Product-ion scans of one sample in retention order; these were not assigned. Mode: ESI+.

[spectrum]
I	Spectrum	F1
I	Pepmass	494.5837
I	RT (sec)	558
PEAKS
- 97.105 (370)
- 129.059 (288)
- 226.950 (1000)
- 245.185 (267)
- 270.316 (315)
- 288.924 (637)
- 320.860 (315)
- 342.759 (267)
- 378.876 (370)
- 424.895 (349)
- 435.766 (301)
- 437.259 (267)
- 440.252 (281)
- 457.409 (336)
- 460.270 (356)
- 490.994 (288)
- 492.014 (288)
- 492.541 (260)

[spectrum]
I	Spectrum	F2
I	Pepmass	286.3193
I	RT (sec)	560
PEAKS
- 99.114 (28)
- 99.936 (28)
- 110.069 (29)
- 121.021 (27)
- 141.157 (32)
- 142.122 (34)
- 163.105 (29)
- 187.002 (32)
- 187.139 (29)
- 209.071 (38)
- 219.926 (26)
- 238.213 (27)
- 242.146 (28)
- 267.206 (32)
- 268.295 (26)
- 282.138 (34)
- 284.144 (40)
- 284.293 (1000)

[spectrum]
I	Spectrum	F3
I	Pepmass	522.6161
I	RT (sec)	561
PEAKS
- 119.095 (549)
- 239.092 (606)
- 268.290 (577)
- 270.312 (1000)
- 352.768 (634)
- 385.169 (507)
- 388.850 (507)
- 423.152 (535)
- 477.281 (521)
- 519.488 (577)
- 520.583 (366)

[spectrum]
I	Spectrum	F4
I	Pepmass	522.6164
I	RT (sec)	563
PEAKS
- 105.066 (1000)
- 172.105 (645)
- 175.068 (661)
- 177.107 (726)
- 270.312 (645)
- 337.864 (645)
- 403.224 (597)
- 465.253 (613)
- 472.195 (645)
- 520.329 (597)
- 520.370 (564)
- 520.594 (468)

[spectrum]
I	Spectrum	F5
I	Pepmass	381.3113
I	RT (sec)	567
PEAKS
- 109.099 (1000)
- 127.111 (405)
- 141.131 (247)
- 163.151 (286)
- 174.939 (523)
- 226.950 (427)
- 265.864 (247)
- 297.977 (270)
- 299.122 (270)
- 302.339 (343)
- 317.921 (236)
- 351.290 (433)
- 351.431 (292)
- 364.279 (371)
- 365.340 (376)
- 368.281 (320)
- 379.266 (247)
- 379.310 (247)

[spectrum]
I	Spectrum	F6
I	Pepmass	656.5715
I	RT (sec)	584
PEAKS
- 141.058 (112)
- 144.100 (157)
- 204.133 (122)
- 226.949 (168)
- 236.147 (619)
- 237.157 (110)
- 289.967 (100)
- 379.123 (105)
- 392.055 (100)
- 404.200 (100)
- 428.334 (175)
- 429.337 (180)
- 432.828 (119)
- 446.346 (1000)
- 447.348 (150)
- 610.505 (115)
- 613.401 (105)
- 654.430 (110)

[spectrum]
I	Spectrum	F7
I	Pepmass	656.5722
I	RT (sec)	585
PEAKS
- 123.118 (173)
- 162.112 (219)
- 184.889 (146)
- 207.967 (143)
- 219.132 (143)
- 226.951 (306)
- 231.158 (146)
- 236.146 (678)
- 263.122 (140)
- 428.334 (236)
- 429.330 (176)
- 446.348 (1000)
- 447.352 (382)
- 507.859 (146)
- 521.100 (140)
- 615.038 (179)
- 620.406 (156)
- 653.282 (232)

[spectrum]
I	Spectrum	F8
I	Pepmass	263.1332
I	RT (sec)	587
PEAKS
- 116.969 (260)
- 128.950 (249)
- 133.977 (249)
- 155.161 (183)
- 197.057 (207)
- 198.953 (243)
- 235.212 (237)
- 237.890 (219)
- 250.165 (219)
- 261.125 (1000)
- 261.183 (444)

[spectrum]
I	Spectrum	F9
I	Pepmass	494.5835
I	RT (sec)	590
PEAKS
- 184.881 (228)
- 191.069 (219)
- 203.170 (247)
- 219.173 (698)
- 226.951 (1000)
- 252.054 (209)
- 263.087 (205)
- 264.266 (237)
- 288.920 (195)
- 290.903 (195)
- 362.695 (195)
- 378.755 (265)
- 381.291 (363)
- 446.807 (205)
- 460.269 (251)
- 470.371 (274)
- 492.105 (209)
- 492.550 (619)

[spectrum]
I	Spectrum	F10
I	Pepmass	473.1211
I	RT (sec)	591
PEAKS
- 116.050 (70)
- 116.071 (21)
- 132.986 (21)
- 165.122 (28)
- 172.113 (308)
- 173.117 (39)
- 200.945 (28)
- 268.022 (32)
- 286.030 (36)
- 288.031 (24)
- 407.435 (23)
- 426.828 (20)
- 457.731 (20)
- 470.318 (24)
- 471.104 (1000)
- 471.328 (52)

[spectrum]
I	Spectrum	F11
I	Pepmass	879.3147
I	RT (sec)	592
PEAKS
- 88.976 (42)
- 109.067 (57)
- 116.050 (43)
- 172.113 (189)
- 174.113 (55)
- 226.951 (73)
- 286.034 (120)
- 288.031 (86)
- 471.103 (1000)
- 472.106 (230)
- 472.177 (48)
- 473.100 (562)
- 474.105 (111)
- 475.098 (209)
- 482.832 (51)
- 600.187 (53)
- 745.874 (49)
- 784.805 (48)

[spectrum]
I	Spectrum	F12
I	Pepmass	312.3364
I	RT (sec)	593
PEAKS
- 198.182 (600)
- 201.112 (1000)
- 258.860 (585)

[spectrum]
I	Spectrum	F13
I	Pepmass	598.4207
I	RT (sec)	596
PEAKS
- 158.962 (258)
- 211.061 (227)
- 226.948 (879)
- 243.936 (232)
- 254.112 (207)
- 270.279 (288)
- 306.910 (237)
- 358.273 (232)
- 465.287 (237)
- 484.698 (227)
- 558.712 (232)
- 562.369 (212)
- 587.419 (222)
- 587.908 (268)
- 595.914 (248)
- 596.312 (217)
- 596.416 (1000)
- 596.588 (288)

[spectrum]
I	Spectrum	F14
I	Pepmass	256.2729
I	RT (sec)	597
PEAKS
- 100.957 (531)
- 124.076 (490)
- 136.100 (573)
- 139.987 (1000)
- 141.979 (375)
- 165.160 (656)
- 170.019 (406)
- 170.092 (573)
- 185.132 (521)
- 185.986 (563)
- 202.031 (396)
- 222.014 (417)
- 233.059 (490)
- 233.159 (531)
- 236.000 (396)
- 241.041 (406)
- 241.081 (510)
- 246.061 (417)

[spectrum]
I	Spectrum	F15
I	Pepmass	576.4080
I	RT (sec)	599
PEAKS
- 188.098 (243)
- 226.952 (772)
- 260.888 (252)
- 281.743 (233)
- 298.307 (213)
- 301.111 (228)
- 321.138 (218)
- 339.018 (252)
- 422.882 (213)
- 442.868 (228)
- 466.516 (213)
- 527.545 (258)
- 565.391 (332)
- 565.897 (223)
- 566.394 (218)
- 572.883 (277)
- 573.914 (357)
- 574.398 (1000)

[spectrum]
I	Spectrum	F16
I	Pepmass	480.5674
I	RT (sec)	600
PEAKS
- 168.071 (546)
- 179.182 (652)
- 226.949 (849)
- 228.268 (697)
- 242.276 (606)
- 243.946 (758)
- 256.269 (637)
- 257.276 (1000)
- 271.321 (591)
- 298.306 (546)
- 342.022 (652)
- 380.248 (606)
- 412.303 (682)
- 416.501 (666)
- 424.882 (606)
- 439.157 (864)
- 477.338 (849)
- 478.342 (682)

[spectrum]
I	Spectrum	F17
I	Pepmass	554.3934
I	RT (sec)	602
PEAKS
- 149.130 (738)
- 243.147 (820)
- 252.165 (820)
- 266.942 (705)
- 320.171 (607)
- 344.211 (803)
- 420.883 (607)
- 432.344 (607)
- 441.279 (623)
- 474.308 (574)
- 519.865 (607)
- 523.406 (607)
- 524.628 (1000)
- 543.894 (672)
- 544.897 (770)
- 551.896 (869)
- 552.353 (607)
- 552.562 (967)

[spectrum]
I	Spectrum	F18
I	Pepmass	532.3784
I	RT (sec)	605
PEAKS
- 177.121 (295)
- 180.102 (223)
- 193.124 (229)
- 210.117 (373)
- 226.947 (1000)
- 232.127 (295)
- 243.937 (217)
- 259.128 (295)
- 276.152 (283)
- 279.090 (241)
- 297.314 (265)
- 395.211 (319)
- 461.389 (229)
- 484.396 (223)
- 515.446 (277)
- 529.422 (223)
- 530.370 (343)
- 530.527 (428)

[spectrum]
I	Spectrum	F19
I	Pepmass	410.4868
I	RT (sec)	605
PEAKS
- 110.092 (1000)
- 158.103 (860)
- 202.164 (1000)
- 271.315 (930)
- 272.950 (884)
- 345.158 (953)
- 346.268 (930)
- 388.262 (1000)
- 408.381 (814)

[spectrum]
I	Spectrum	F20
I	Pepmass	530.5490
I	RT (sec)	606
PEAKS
- 160.969 (505)
- 184.888 (1000)
- 226.947 (442)
- 263.132 (463)
- 270.912 (526)
- 273.111 (463)
- 277.135 (516)
- 293.237 (526)
- 305.173 (484)
- 360.689 (526)
- 393.125 (537)
- 395.227 (442)
- 395.758 (589)
- 447.393 (453)
- 497.321 (442)
- 515.211 (474)
- 521.885 (453)
- 527.399 (474)

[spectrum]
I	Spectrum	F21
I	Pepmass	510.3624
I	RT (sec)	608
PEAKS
- 133.089 (163)
- 224.134 (112)
- 226.948 (166)
- 306.896 (175)
- 371.186 (121)
- 381.285 (114)
- 444.861 (168)
- 471.166 (114)
- 472.094 (114)
- 472.753 (129)
- 489.779 (114)
- 490.865 (117)
- 492.545 (138)
- 499.343 (168)
- 507.371 (129)
- 507.865 (171)
- 508.543 (773)
- 508.569 (1000)

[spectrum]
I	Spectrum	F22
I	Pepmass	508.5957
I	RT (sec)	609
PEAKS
- 181.057 (896)
- 188.097 (519)
- 212.245 (610)
- 226.949 (987)
- 238.116 (675)
- 258.269 (636)
- 284.296 (701)
- 329.241 (597)
- 359.209 (532)
- 373.232 (727)
- 397.215 (766)
- 441.342 (571)
- 442.861 (519)
- 484.321 (532)
- 505.543 (506)
- 505.789 (558)
- 506.425 (597)
- 506.536 (1000)

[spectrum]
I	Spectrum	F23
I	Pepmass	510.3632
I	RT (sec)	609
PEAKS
- 151.039 (125)
- 158.965 (128)
- 173.145 (142)
- 232.121 (145)
- 271.314 (125)
- 290.791 (131)
- 296.850 (128)
- 306.893 (142)
- 308.810 (152)
- 375.292 (149)
- 415.055 (145)
- 423.500 (131)
- 425.296 (128)
- 451.798 (128)
- 492.405 (131)
- 506.926 (135)
- 507.558 (131)
- 508.552 (1000)

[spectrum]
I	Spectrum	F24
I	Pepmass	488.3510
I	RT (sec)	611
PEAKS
- 102.064 (580)
- 145.950 (609)
- 184.885 (594)
- 226.950 (565)
- 264.121 (638)
- 269.864 (725)
- 276.860 (536)
- 352.899 (522)
- 421.332 (536)
- 444.005 (522)
- 453.797 (609)
- 454.276 (667)
- 455.303 (594)
- 473.879 (536)
- 477.345 (855)
- 477.851 (623)
- 485.855 (565)
- 486.507 (1000)

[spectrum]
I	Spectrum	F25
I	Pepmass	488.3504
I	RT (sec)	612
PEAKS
- 140.145 (534)
- 210.108 (579)
- 219.032 (579)
- 249.115 (466)
- 321.933 (466)
- 324.729 (671)
- 346.198 (534)
- 349.885 (489)
- 351.200 (1000)
- 352.795 (466)
- 353.824 (489)
- 433.359 (455)
- 452.793 (534)
- 464.309 (671)
- 469.138 (523)
- 477.354 (557)
- 486.320 (455)
- 486.504 (920)

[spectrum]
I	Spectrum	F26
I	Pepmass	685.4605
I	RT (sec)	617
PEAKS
- 137.052 (318)
- 158.971 (285)
- 345.813 (296)
- 353.281 (1000)
- 354.281 (335)
- 362.919 (218)
- 369.340 (224)
- 407.107 (268)
- 411.258 (240)
- 415.239 (235)
- 464.357 (268)
- 465.224 (268)
- 484.971 (224)
- 542.545 (274)
- 589.383 (251)
- 678.454 (268)
- 682.046 (229)
- 683.438 (235)

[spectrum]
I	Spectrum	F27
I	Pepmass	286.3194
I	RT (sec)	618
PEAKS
- 95.082 (28)
- 100.955 (31)
- 135.081 (29)
- 159.134 (30)
- 174.847 (28)
- 177.165 (30)
- 189.126 (29)
- 189.981 (27)
- 196.170 (33)
- 217.917 (29)
- 220.939 (34)
- 243.880 (30)
- 261.890 (59)
- 262.019 (38)
- 262.887 (39)
- 266.276 (34)
- 283.973 (36)
- 284.293 (1000)

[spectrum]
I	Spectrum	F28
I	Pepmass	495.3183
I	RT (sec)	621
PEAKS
- 158.963 (276)
- 223.145 (152)
- 226.949 (1000)
- 243.284 (149)
- 267.144 (155)
- 270.276 (135)
- 284.818 (130)
- 292.144 (146)
- 294.931 (169)
- 321.234 (132)
- 357.250 (144)
- 362.922 (516)
- 363.696 (124)
- 375.192 (152)
- 464.480 (144)
- 492.546 (653)
- 493.372 (189)
- 493.549 (335)

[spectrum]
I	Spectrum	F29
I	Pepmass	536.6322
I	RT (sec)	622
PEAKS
- 198.017 (26)
- 204.087 (26)
- 220.091 (36)
- 261.076 (31)
- 284.295 (26)
- 286.305 (28)
- 289.822 (35)
- 313.913 (26)
- 425.120 (27)
- 487.819 (34)
- 495.297 (1000)
- 496.299 (399)
- 497.304 (89)
- 519.289 (26)
- 529.856 (28)
- 533.339 (31)
- 533.840 (39)
- 534.332 (33)

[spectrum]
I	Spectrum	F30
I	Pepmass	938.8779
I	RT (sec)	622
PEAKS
- 226.874 (58)
- 226.950 (109)
- 296.165 (55)
- 306.938 (41)
- 466.532 (1000)
- 467.535 (292)
- 467.940 (39)
- 468.534 (65)
- 495.281 (84)
- 522.610 (43)
- 566.913 (46)
- 601.373 (42)
- 633.422 (39)
- 699.501 (48)
- 702.887 (42)
- 746.440 (44)
- 749.515 (39)
- 751.833 (42)

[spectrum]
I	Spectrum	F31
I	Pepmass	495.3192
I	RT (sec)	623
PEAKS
- 158.963 (365)
- 226.950 (1000)
- 362.923 (306)
- 493.554 (314)

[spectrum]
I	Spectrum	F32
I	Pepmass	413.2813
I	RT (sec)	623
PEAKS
- 109.067 (469)
- 133.071 (406)
- 293.077 (438)
- 301.147 (812)
- 319.143 (427)
- 347.139 (406)
- 383.730 (406)
- 410.469 (979)
- 411.305 (885)
- 411.358 (417)
- 411.471 (1000)

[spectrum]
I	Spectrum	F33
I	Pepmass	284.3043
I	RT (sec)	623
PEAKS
- 98.098 (659)
- 103.074 (517)
- 115.960 (484)
- 207.055 (407)
- 218.917 (484)
- 265.215 (429)
- 266.287 (451)
- 282.274 (1000)

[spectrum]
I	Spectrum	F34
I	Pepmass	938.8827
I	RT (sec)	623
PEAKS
- 158.964 (87)
- 226.950 (234)
- 326.895 (57)
- 327.251 (57)
- 362.916 (59)
- 397.811 (55)
- 429.370 (49)
- 465.201 (72)
- 466.535 (1000)
- 467.538 (193)
- 468.535 (54)
- 566.883 (49)
- 595.006 (48)
- 738.495 (53)
- 771.846 (52)
- 799.714 (64)
- 833.308 (50)
- 869.510 (58)

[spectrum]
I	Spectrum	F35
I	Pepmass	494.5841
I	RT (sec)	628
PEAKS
- 90.971 (286)
- 133.085 (405)
- 226.948 (1000)
- 242.277 (659)
- 280.858 (333)
- 284.140 (278)
- 294.943 (230)
- 306.140 (286)
- 361.320 (413)
- 381.794 (325)
- 453.777 (214)
- 455.324 (333)
- 489.798 (310)
- 492.549 (278)

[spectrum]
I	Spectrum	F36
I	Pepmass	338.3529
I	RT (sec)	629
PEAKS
- 95.081 (136)
- 123.116 (161)
- 139.109 (136)
- 156.139 (167)
- 170.152 (226)
- 184.163 (209)
- 198.182 (136)
- 229.186 (189)
- 229.904 (141)
- 235.112 (147)
- 261.257 (138)
- 266.247 (150)
- 279.263 (169)
- 296.293 (209)
- 303.304 (308)
- 304.307 (215)
- 321.313 (1000)
- 322.314 (209)

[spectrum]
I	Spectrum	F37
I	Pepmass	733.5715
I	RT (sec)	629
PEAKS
- 200.954 (347)
- 226.951 (1000)
- 227.958 (273)
- 243.940 (333)
- 287.128 (293)
- 294.940 (280)
- 362.925 (640)
- 369.199 (273)
- 380.380 (273)
- 391.359 (320)
- 430.911 (653)
- 451.381 (307)
- 535.838 (280)
- 555.336 (273)
- 606.514 (486)
- 643.370 (273)
- 702.938 (280)
- 730.975 (327)

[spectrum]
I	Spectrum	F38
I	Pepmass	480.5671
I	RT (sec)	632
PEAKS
- 165.124 (818)
- 229.117 (745)
- 242.284 (800)
- 247.105 (745)
- 250.194 (800)
- 256.275 (1000)
- 264.043 (782)
- 327.075 (673)
- 346.868 (673)
- 399.019 (709)
- 401.033 (655)
- 412.764 (673)
- 413.918 (709)
- 419.863 (655)
- 447.068 (691)
- 477.368 (673)
- 478.393 (727)
- 478.553 (963)

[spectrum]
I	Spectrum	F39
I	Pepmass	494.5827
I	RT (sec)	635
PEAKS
- 151.115 (248)
- 158.960 (634)
- 226.950 (1000)
- 270.323 (255)
- 294.942 (304)
- 297.143 (269)
- 305.128 (262)
- 308.167 (317)
- 322.738 (262)
- 362.925 (324)
- 381.302 (455)
- 409.315 (297)
- 453.324 (290)
- 453.787 (359)
- 471.780 (304)
- 491.096 (255)
- 491.409 (262)
- 492.547 (772)

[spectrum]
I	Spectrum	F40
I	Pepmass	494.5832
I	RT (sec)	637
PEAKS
- 116.046 (211)
- 158.964 (196)
- 177.086 (172)
- 226.952 (1000)
- 242.280 (388)
- 243.278 (182)
- 270.274 (215)
- 270.313 (244)
- 271.322 (177)
- 344.187 (201)
- 352.826 (215)
- 362.915 (211)
- 383.797 (187)
- 409.786 (177)
- 454.329 (168)
- 487.935 (182)
- 489.798 (163)
- 492.546 (359)

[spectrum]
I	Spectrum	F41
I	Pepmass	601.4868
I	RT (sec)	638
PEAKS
- 146.112 (341)
- 226.953 (788)
- 269.947 (333)
- 362.925 (886)
- 393.276 (341)
- 430.912 (750)
- 441.712 (386)
- 465.371 (333)
- 468.801 (386)
- 475.403 (349)
- 498.837 (379)
- 570.885 (417)
- 582.529 (432)
- 598.634 (386)
- 598.899 (1000)
- 599.419 (356)
- 599.547 (394)
- 599.810 (386)

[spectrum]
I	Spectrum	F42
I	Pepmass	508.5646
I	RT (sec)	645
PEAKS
- 125.834 (294)
- 226.949 (694)
- 256.260 (425)
- 257.266 (338)
- 278.219 (306)
- 284.290 (675)
- 299.008 (331)
- 306.890 (1000)
- 395.222 (262)
- 413.277 (288)
- 442.869 (312)
- 453.778 (600)
- 472.255 (262)
- 492.549 (300)
- 499.867 (300)
- 506.342 (281)
- 506.526 (369)
- 506.806 (275)

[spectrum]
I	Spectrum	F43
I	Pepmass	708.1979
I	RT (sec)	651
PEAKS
- 107.083 (196)
- 158.962 (513)
- 226.946 (1000)
- 235.120 (233)
- 295.107 (206)
- 299.045 (190)
- 300.069 (238)
- 311.941 (238)
- 362.925 (349)
- 374.872 (196)
- 431.094 (217)
- 439.508 (222)
- 498.890 (291)
- 500.992 (206)
- 566.871 (201)
- 598.944 (196)
- 628.407 (201)
- 706.490 (286)

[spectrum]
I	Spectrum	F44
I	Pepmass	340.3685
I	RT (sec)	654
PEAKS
- 122.056 (203)
- 144.981 (181)
- 153.128 (181)
- 184.884 (172)
- 190.904 (203)
- 199.192 (203)
- 213.195 (181)
- 226.210 (159)
- 240.239 (176)
- 253.868 (154)
- 273.118 (203)
- 279.014 (163)
- 296.203 (194)
- 321.312 (163)
- 322.322 (189)
- 323.321 (211)
- 338.096 (163)
- 338.340 (1000)

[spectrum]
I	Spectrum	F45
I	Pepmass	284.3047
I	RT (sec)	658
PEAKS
- 167.863 (737)
- 219.177 (737)
- 243.893 (1000)
- 261.897 (491)
- 282.278 (526)

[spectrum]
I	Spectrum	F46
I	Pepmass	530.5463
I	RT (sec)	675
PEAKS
- 158.963 (147)
- 226.952 (1000)
- 280.309 (73)
- 308.296 (84)
- 308.883 (70)
- 326.874 (69)
- 362.927 (238)
- 394.816 (70)
- 399.349 (69)
- 404.420 (69)
- 430.913 (80)
- 463.289 (77)
- 496.327 (92)
- 498.899 (117)
- 500.460 (75)
- 527.331 (78)
- 527.536 (94)
- 528.560 (119)

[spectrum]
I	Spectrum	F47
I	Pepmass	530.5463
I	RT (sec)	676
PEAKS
- 105.072 (350)
- 134.995 (292)
- 158.963 (834)
- 226.950 (1000)
- 228.954 (333)
- 294.946 (434)
- 334.151 (350)
- 352.814 (300)
- 359.123 (308)
- 362.078 (292)
- 362.917 (308)
- 396.899 (308)
- 411.339 (300)
- 509.989 (333)
- 527.411 (258)
- 527.843 (434)
- 528.539 (467)
- 528.735 (325)

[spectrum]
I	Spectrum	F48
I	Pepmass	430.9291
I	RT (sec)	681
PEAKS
- 149.018 (88)
- 158.960 (148)
- 158.967 (133)
- 203.101 (67)
- 226.842 (65)
- 226.914 (94)
- 226.950 (1000)
- 226.992 (65)
- 228.951 (68)
- 230.992 (65)
- 291.070 (70)
- 362.931 (72)
- 427.343 (70)
- 428.727 (65)

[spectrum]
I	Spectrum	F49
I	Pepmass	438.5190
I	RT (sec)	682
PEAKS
- 173.021 (1000)
- 186.214 (572)
- 215.255 (643)
- 218.927 (625)
- 247.128 (1000)
- 301.174 (715)
- 301.900 (893)
- 371.168 (661)
- 372.004 (625)
- 400.202 (822)
- 406.216 (643)
- 407.449 (661)
- 433.381 (643)

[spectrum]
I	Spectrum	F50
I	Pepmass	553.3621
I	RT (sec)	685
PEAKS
- 94.061 (51)
- 134.999 (48)
- 158.960 (49)
- 226.954 (134)
- 252.882 (51)
- 253.877 (64)
- 351.017 (50)
- 388.191 (51)
- 441.217 (168)
- 492.551 (51)
- 495.466 (55)
- 497.273 (1000)
- 498.278 (357)
- 499.284 (52)
- 508.539 (72)
- 540.418 (51)
- 550.621 (106)
- 551.630 (116)

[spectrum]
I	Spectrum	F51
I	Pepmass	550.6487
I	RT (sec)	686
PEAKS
- 181.116 (35)
- 226.946 (38)
- 235.087 (37)
- 256.258 (38)
- 259.022 (40)
- 296.329 (57)
- 363.169 (35)
- 419.230 (47)
- 440.756 (38)
- 441.206 (210)
- 475.286 (57)
- 475.426 (42)
- 476.295 (45)
- 488.764 (38)
- 497.276 (1000)
- 498.277 (323)
- 508.546 (43)
- 548.583 (54)

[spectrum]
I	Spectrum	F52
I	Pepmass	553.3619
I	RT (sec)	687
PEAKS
- 362.921 (22)
- 441.219 (24)
- 442.218 (20)
- 497.276 (1000)
- 498.279 (434)
- 499.281 (131)
- 508.532 (25)
- 550.625 (55)
- 551.360 (22)
- 551.629 (44)

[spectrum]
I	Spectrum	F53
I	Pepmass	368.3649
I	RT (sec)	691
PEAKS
- 130.087 (53)
- 149.125 (53)
- 165.972 (66)
- 178.942 (76)
- 243.943 (54)
- 252.876 (156)
- 268.300 (82)
- 282.314 (1000)
- 283.315 (265)
- 298.315 (77)
- 301.172 (144)
- 308.324 (188)
- 312.333 (59)
- 320.852 (54)
- 326.107 (57)
- 326.340 (767)
- 327.343 (216)
- 366.367 (89)

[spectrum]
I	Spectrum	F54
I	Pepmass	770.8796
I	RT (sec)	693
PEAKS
- 158.963 (282)
- 226.950 (1000)
- 227.954 (107)
- 228.955 (107)
- 294.169 (95)
- 351.952 (72)
- 354.091 (66)
- 362.925 (301)
- 430.916 (429)
- 494.562 (93)
- 498.900 (327)
- 498.975 (87)
- 535.320 (64)
- 546.615 (72)
- 566.887 (250)
- 634.870 (151)
- 647.033 (67)
- 767.501 (77)

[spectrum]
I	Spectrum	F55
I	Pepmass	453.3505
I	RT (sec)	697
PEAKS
- 180.992 (67)
- 187.033 (1000)
- 188.037 (192)
- 205.041 (80)
- 228.264 (59)
- 237.056 (64)
- 251.006 (60)
- 252.875 (86)
- 259.025 (54)
- 286.025 (63)
- 320.861 (139)
- 388.850 (56)
- 413.055 (57)
- 414.261 (56)
- 416.127 (59)
- 444.076 (63)
- 450.365 (59)
- 451.184 (67)

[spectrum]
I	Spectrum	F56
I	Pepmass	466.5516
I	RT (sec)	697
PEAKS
- 129.985 (963)
- 158.968 (648)
- 163.112 (815)
- 226.257 (722)
- 226.948 (760)
- 242.276 (907)
- 252.879 (871)
- 298.977 (815)
- 338.343 (722)
- 352.798 (926)
- 384.873 (1000)
- 418.192 (722)
- 461.679 (741)
- 463.271 (741)
- 463.785 (834)
- 464.507 (704)
- 464.544 (944)

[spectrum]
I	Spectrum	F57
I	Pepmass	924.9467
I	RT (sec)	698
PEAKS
- 158.963 (115)
- 226.948 (363)
- 227.946 (79)
- 379.933 (98)
- 430.913 (108)
- 458.831 (88)
- 492.357 (76)
- 494.562 (1000)
- 495.564 (342)
- 496.574 (249)
- 498.899 (103)
- 566.890 (98)
- 600.894 (77)
- 615.433 (76)
- 621.467 (88)
- 736.851 (79)
- 922.011 (132)
- 923.007 (98)

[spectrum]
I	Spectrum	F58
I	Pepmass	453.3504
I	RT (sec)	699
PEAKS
- 126.114 (52)
- 127.148 (50)
- 187.035 (1000)
- 188.038 (120)
- 189.041 (48)
- 201.967 (43)
- 205.045 (79)
- 252.878 (63)
- 256.307 (47)
- 284.836 (45)
- 299.133 (49)
- 315.984 (45)
- 320.856 (53)
- 357.119 (53)
- 403.125 (50)
- 451.258 (46)
- 451.382 (47)
- 451.499 (48)

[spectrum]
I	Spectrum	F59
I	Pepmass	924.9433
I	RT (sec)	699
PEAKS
- 162.940 (79)
- 205.081 (95)
- 226.951 (325)
- 362.926 (123)
- 430.911 (210)
- 432.925 (87)
- 494.567 (1000)
- 495.571 (472)
- 496.565 (175)
- 590.878 (85)
- 634.717 (85)
- 649.931 (83)
- 719.886 (81)
- 788.873 (91)
- 812.062 (97)
- 920.566 (81)
- 922.007 (99)
- 922.995 (103)

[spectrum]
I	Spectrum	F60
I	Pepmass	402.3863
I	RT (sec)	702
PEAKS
- 123.079 (192)
- 132.078 (258)
- 133.090 (207)
- 150.089 (1000)
- 151.089 (353)
- 172.129 (227)
- 202.153 (227)
- 236.130 (217)
- 287.068 (187)
- 341.379 (258)
- 399.298 (187)

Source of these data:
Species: Cyanobacteria
Instrument: maXis
Study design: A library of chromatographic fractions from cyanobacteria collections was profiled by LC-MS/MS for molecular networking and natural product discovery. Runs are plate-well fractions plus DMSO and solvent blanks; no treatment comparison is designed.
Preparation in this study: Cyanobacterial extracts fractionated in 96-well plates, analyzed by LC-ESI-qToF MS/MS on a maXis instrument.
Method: LC-ESI-qToF MS/MS, maXis
Study: Cyanobacteria
